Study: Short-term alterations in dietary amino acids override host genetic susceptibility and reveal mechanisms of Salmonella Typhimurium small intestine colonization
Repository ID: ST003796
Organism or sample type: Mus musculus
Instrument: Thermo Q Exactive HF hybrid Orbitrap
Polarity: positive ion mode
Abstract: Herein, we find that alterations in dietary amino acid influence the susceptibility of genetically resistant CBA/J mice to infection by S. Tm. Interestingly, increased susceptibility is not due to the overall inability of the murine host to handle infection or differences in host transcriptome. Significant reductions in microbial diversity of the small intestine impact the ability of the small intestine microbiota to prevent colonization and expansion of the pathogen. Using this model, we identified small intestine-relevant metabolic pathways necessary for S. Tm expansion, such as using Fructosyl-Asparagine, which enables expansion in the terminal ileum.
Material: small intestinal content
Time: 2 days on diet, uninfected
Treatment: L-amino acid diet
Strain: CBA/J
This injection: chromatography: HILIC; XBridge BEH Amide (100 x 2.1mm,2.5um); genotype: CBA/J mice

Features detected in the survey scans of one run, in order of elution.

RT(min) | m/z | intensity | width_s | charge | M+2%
6.54 | 171.169 | 1.8e6 | 5 | - | -
6.54 | 283.140 | 3.6e5 | 6 | - | -
6.55 | 124.087 | 4.2e5 | 6 | - | -
6.57 | 116.070 | 6.6e5 | 22 | - | -
6.58 | 294.145 | 5.4e5 | 7 | - | -
6.58 | 337.150 | 3.3e5 | 5 | - | -
6.58 | 794.259 | 5.0e5 | 5 | 1 | -
6.59 | 472.276 | 1.8e6 | 5 | 1 | 4
6.59 | 332.181 | 4.3e5 | 8 | - | -
6.59 | 359.132 | 3.5e5 | 5 | 1 | -
6.59 | 300.163 | 3.4e5 | 5 | - | -
6.59 | 522.259 | 4.8e5 | 4 | 1 | -
6.60 | 544.241 | 7.1e5 | 5 | 1 | -
6.60 | 477.305 | 7.2e5 | 5 | 2 | -
6.61 | 241.116 | 1.0e6 | 5 | 1 | -
6.61 | 953.602 | 5.4e5 | 5 | 1 | 18
6.62 | 219.134 | 1.8e6 | 6 | 1 | -
6.63 | 504.318 | 4.2e5 | 8 | - | -
6.63 | 312.153 | 5.3e5 | 6 | - | -
6.63 | 253.118 | 4.2e5 | 9 | - | -
6.64 | 271.140 | 3.6e5 | 6 | 1 | -
6.65 | 609.321 | 7.8e5 | 5 | 1 | -
6.65 | 884.438 | 7.0e5 | 4 | 2 | -
6.65 | 587.340 | 5.8e5 | 6 | 1 | -
6.65 | 302.171 | 4.1e5 | 6 | - | -
6.65 | 295.153 | 3.5e5 | 5 | - | -
6.65 | 290.171 | 3.3e5 | 6 | - | -
6.65 | 190.107 | 3.2e5 | 5 | - | -
6.65 | 258.134 | 9.4e5 | 9 | 1 | -
6.65 | 73.537 | 8.9e5 | 18 | - | -
6.65 | 555.275 | 4.9e5 | 4 | 1 | -
6.65 | 73.538 | 4.2e5 | 18 | - | -
6.65 | 314.121 | 3.1e5 | 11 | 1 | -
6.66 | 310.176 | 1.2e6 | 8 | 1 | -
6.66 | 373.281 | 7.3e5 | 5 | 1 | -
6.66 | 292.139 | 3.7e5 | 22 | - | -
6.66 | 407.192 | 3.3e5 | 5 | - | -
6.66 | 173.092 | 9.2e5 | 4 | 1 | -
6.66 | 332.110 | 8.9e5 | 14 | 1 | -
6.66 | 230.139 | 8.6e5 | 19 | - | -
